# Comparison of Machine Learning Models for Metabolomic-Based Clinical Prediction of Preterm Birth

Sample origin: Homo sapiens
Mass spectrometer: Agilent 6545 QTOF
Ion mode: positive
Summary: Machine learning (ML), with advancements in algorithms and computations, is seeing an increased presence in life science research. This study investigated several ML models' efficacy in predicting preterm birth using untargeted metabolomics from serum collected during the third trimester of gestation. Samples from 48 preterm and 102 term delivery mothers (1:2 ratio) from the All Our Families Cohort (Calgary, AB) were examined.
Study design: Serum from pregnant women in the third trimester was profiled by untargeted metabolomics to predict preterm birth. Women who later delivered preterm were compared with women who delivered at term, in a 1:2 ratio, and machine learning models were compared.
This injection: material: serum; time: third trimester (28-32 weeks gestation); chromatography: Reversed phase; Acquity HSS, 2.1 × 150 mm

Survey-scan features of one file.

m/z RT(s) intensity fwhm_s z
451.316 646 1.1e3 12 2
883.594 646 9.3e2 12 -
453.794 647 2.4e3 12 -
662.948 647 9.8e2 14 -
665.425 647 1.9e3 13 2
335.125 648 1.2e3 4 -
567.349 648 1.2e3 5 1
367.187 648 9.1e2 6 1
537.361 648 6.3e2 11 -
548.854 648 3.2e3 12 1
663.449 649 6.1e2 16 -
117.959 649 6.1e2 196 -
529.329 649 6.6e2 14 3
545.875 650 2.3e3 13 2
409.198 651 2.8e3 4 1
644.415 652 7.1e2 13 -
438.287 652 1.4e3 8 2
650.451 652 6.2e2 9 -
514.654 652 6.9e2 15 3
431.279 653 3.8e3 12 2
649.448 653 2.0e3 9 -
428.801 653 1.2e3 11 2
853.583 653 5.7e2 10 -
91.505 654 2.9e3 138 -
314.305 654 1.8e3 3 -
643.914 654 1.7e3 13 -
269.247 654 1.4e3 4 -
640.935 654 1.1e3 12 1
341.153 655 6.4e2 5 -
495.292 655 3.1e3 3 1
643.412 655 2.5e3 13 -
839.568 655 1.4e3 10 1
527.342 655 8.8e2 13 -
641.436 655 7.7e2 12 -
465.245 655 1.6e3 3 1
339.157 655 1.1e3 4 -
523.861 656 2.3e3 12 2
149.024 657 4.2e3 4 1
279.159 657 3.2e3 4 1
579.292 657 3.1e3 3 1
526.841 657 2.9e3 13 -
515.347 657 7.1e2 10 2
324.216 657 2.6e3 5 1
409.198 658 2.8e3 5 1
411.093 658 7.4e2 3 -
499.979 658 6.6e2 14 -
622.402 659 7.3e2 13 -
618.921 660 1.3e3 12 1
621.399 661 2.9e3 14 2
354.263 661 5.5e2 4 -
500.313 662 6.1e2 9 -
619.423 662 8.8e2 14 -
795.542 662 1.4e3 10 1
409.266 663 2.3e3 11 2
355.244 663 5.7e2 5 -
502.350 663 1.0e3 11 -
505.329 663 8.1e2 13 -
605.422 663 7.5e2 9 -
327.229 664 1.2e3 4 -
501.848 665 1.9e3 13 -
485.303 665 8.2e2 14 3
716.459 665 6.5e2 16 -
599.386 666 3.2e3 13 -
283.224 667 2.5e3 5 -
599.888 667 2.1e3 13 -
600.389 667 6.9e2 14 -
596.909 667 1.4e3 14 2
694.446 669 8.3e2 15 2
470.628 670 5.6e2 13 -
361.177 672 2.1e3 6 1
482.815 672 1.8e3 13 2
479.835 672 1.6e3 12 2
577.373 672 3.0e3 13 -
751.516 672 1.4e3 10 1
482.314 673 4.0e3 11 -
574.895 673 1.4e3 14 -
581.365 673 6.6e2 7 -
575.397 674 9.5e2 13 -
672.935 674 8.6e2 15 2
577.875 674 1.9e3 14 2
366.206 674 7.9e2 3 -
669.955 675 6.7e2 13 2
349.177 676 1.4e3 4 -
551.354 676 6.2e2 6 -
391.187 677 1.1e3 10 -
672.433 678 1.1e3 13 -
439.188 678 1.2e3 4 1
479.260 678 7.4e2 4 -
211.112 678 6.9e2 4 -
507.328 679 6.4e2 6 -
385.168 679 8.2e2 4 -
458.324 679 5.7e2 11 -
509.308 679 9.3e2 7 -
375.250 680 6.7e2 6 -
463.302 680 7.3e2 6 -
419.276 680 6.5e2 7 -
555.360 680 3.2e3 11 2
460.300 680 2.4e3 11 2
553.384 680 9.3e2 11 -
457.822 681 1.1e3 11 -
650.922 681 1.0e3 13 2
361.177 681 1.8e3 8 1
467.308 681 1.3e3 10 2
648.444 681 5.4e2 13 -
650.420 682 1.4e3 12 -
552.882 682 1.5e3 12 1
647.942 683 7.5e2 11 -
707.490 683 7.9e2 9 -
556.363 683 6.6e2 11 -
649.448 685 7.0e2 6 -
533.347 686 2.1e3 14 -
502.337 687 7.5e2 2 -
479.260 687 3.5e3 3 1
474.305 687 6.9e2 3 -
605.421 688 1.0e3 6 -
327.229 688 9.6e2 4 -
98.962 688 9.0e2 39 -
143.959 689 9.8e2 10 -
853.583 689 7.0e2 8 1
321.239 689 1.9e3 3 1
561.396 689 1.1e3 6 1
435.270 689 7.4e2 4 -
530.869 691 1.1e3 14 -
325.213 691 6.9e2 5 -
628.909 691 8.1e2 15 -
625.929 691 7.5e2 13 2
517.369 691 1.1e3 6 -
233.190 692 7.9e2 3 -
533.849 693 1.0e3 15 -
628.407 694 1.2e3 15 1
473.343 694 1.1e3 6 -
297.240 694 9.1e2 8 -
531.370 694 6.7e2 17 -
438.287 695 9.8e2 8 2
429.318 695 9.8e2 7 1
341.265 695 5.8e2 6 -
385.292 695 7.9e2 6 -
511.836 697 9.8e2 12 -
512.502 697 1.9e3 6 1
508.856 697 9.6e2 13 2
511.334 698 1.9e3 13 -
606.394 698 1.4e3 13 1
603.916 698 8.2e2 13 -
369.427 699 1.2e3 22 -
606.895 700 9.2e2 14 -
416.274 701 6.1e2 12 -
493.276 703 1.3e3 3 1
581.903 705 8.8e2 11 2
341.265 705 1.1e3 4 -
297.240 706 2.8e3 4 1
584.381 706 1.3e3 14 2
486.843 706 7.0e2 12 -
309.203 706 4.0e3 4 1
679.441 706 6.8e2 13 -
111.117 706 6.7e2 4 -
199.169 707 6.9e2 3 -
489.321 707 1.4e3 11 2
124.087 711 1.2e3 91 -
496.329 711 1.0e3 11 2
562.368 713 1.1e3 11 2
559.890 714 6.2e2 14 -
657.428 714 6.2e2 14 -
279.231 715 9.8e2 4 -
347.195 715 5.6e2 2 -
335.151 715 2.5e3 4 1
323.196 715 5.5e2 3 -
473.286 716 5.8e2 4 -
466.534 717 9.0e2 7 1
118.123 718 3.8e3 113 -
100.112 718 1.0e3 143 -
467.308 718 7.0e2 8 -
635.415 719 5.5e2 15 2
355.281 720 9.7e2 20 -
540.534 721 2.5e3 6 -
489.354 721 1.7e3 4 1
509.380 721 1.5e3 3 1
463.339 721 6.4e2 4 -
511.336 721 6.2e2 3 -
460.362 722 2.2e3 4 1
90.976 722 1.4e3 3 -
533.380 722 8.4e2 5 -
619.437 722 7.3e2 7 1
327.228 722 6.5e2 5 -
415.305 722 5.7e2 3 -
226.952 722 2.1e3 3 -
531.364 722 9.5e2 2 -
432.331 722 9.3e2 3 1
564.606 722 8.5e2 17 -
541.537 722 8.1e2 6 -
326.162 722 6.4e2 5 -
527.255 722 5.8e2 3 -
487.338 722 8.1e2 3 -
491.369 722 6.1e2 3 -
140.068 723 7.8e2 7 -
537.340 723 9.5e2 3 -
575.411 723 1.1e3 7 1
461.322 723 7.0e2 4 -
507.364 723 6.7e2 3 -
475.338 724 6.6e2 6 -
795.485 724 6.1e2 4 -
